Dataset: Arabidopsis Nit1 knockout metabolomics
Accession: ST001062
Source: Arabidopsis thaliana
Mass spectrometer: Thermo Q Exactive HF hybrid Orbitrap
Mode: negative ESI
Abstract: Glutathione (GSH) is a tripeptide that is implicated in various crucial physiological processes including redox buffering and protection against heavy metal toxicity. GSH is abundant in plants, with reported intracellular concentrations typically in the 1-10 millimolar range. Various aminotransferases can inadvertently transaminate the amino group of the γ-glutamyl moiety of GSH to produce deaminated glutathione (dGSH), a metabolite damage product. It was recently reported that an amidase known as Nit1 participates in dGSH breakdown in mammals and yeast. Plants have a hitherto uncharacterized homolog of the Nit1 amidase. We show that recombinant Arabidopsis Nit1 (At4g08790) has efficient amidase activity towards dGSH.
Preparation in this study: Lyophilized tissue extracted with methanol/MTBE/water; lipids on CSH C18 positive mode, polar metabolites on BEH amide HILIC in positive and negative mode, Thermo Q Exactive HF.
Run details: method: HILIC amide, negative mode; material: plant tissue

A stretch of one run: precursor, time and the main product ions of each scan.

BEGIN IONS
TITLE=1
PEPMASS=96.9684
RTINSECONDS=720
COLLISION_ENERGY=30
78.958 100
79.956 2
96.968 13
END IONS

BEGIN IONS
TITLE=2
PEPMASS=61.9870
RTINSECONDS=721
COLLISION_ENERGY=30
61.987 100
END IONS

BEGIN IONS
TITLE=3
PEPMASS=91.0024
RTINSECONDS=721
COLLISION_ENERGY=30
55.664 92
57.740 98
75.545 100
END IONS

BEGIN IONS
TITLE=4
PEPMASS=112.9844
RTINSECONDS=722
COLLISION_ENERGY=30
82.478 100
END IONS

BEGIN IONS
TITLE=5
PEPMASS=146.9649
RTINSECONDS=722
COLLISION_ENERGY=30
61.987 100
102.948 2
END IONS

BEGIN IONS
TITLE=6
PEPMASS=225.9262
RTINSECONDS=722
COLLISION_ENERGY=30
61.987 100
225.926 61
END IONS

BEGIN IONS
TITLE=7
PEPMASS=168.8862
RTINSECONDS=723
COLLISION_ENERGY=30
61.987 10
122.893 100
END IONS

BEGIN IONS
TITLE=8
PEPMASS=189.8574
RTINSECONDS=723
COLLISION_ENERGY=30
61.987 15
143.864 100
161.875 50
189.857 14
END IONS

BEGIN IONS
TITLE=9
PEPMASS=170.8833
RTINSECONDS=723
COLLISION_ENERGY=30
61.987 10
124.890 100
END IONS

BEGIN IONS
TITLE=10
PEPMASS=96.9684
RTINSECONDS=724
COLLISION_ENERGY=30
78.958 100
96.968 20
END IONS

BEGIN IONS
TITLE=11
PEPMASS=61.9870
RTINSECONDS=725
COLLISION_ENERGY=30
61.987 100
END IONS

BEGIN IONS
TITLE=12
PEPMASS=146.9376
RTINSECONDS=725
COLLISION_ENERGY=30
61.987 100
102.948 3
END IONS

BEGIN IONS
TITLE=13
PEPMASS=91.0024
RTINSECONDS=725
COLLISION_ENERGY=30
50.689 100
52.840 91
64.819 78
END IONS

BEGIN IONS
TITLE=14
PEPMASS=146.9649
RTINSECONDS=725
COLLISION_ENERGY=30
61.987 100
END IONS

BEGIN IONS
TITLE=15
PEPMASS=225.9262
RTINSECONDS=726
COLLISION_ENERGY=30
61.987 100
225.926 61
END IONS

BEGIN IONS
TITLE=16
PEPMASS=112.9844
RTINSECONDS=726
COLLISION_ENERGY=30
83.945 87
89.657 85
90.109 90
96.335 100
END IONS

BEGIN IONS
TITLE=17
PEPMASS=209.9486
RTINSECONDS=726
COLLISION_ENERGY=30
61.987 100
209.949 69
END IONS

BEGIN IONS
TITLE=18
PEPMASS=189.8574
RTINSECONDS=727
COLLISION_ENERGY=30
61.987 16
143.864 100
161.875 49
189.857 14
END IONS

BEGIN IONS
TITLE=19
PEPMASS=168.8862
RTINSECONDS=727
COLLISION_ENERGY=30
61.987 9
122.893 100
END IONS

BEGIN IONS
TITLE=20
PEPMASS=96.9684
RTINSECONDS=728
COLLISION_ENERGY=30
78.958 100
96.968 16
END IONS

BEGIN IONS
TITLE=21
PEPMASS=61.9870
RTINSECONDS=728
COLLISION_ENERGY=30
61.987 100
END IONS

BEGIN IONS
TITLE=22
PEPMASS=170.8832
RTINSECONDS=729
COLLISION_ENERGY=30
61.987 10
124.890 100
END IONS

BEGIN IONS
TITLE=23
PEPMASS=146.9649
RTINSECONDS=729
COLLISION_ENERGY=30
61.987 100
END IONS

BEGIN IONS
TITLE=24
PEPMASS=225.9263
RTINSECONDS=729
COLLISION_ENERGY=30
61.987 100
225.926 66
END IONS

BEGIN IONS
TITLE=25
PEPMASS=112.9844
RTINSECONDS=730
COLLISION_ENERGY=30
51.056 79
72.259 100
85.029 98
94.763 97
END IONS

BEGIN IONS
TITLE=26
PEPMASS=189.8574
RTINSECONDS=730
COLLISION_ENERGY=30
61.987 16
143.864 100
161.875 52
189.857 15
END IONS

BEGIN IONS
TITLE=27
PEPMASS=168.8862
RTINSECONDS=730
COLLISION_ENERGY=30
61.987 9
122.893 100
END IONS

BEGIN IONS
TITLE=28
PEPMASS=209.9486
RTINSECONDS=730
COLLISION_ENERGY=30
61.987 100
209.949 70
END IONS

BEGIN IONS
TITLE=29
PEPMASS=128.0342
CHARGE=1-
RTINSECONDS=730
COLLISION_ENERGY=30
84.223 3
128.034 100
END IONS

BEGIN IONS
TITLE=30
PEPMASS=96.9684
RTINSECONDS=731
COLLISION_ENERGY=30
78.958 100
96.968 14
END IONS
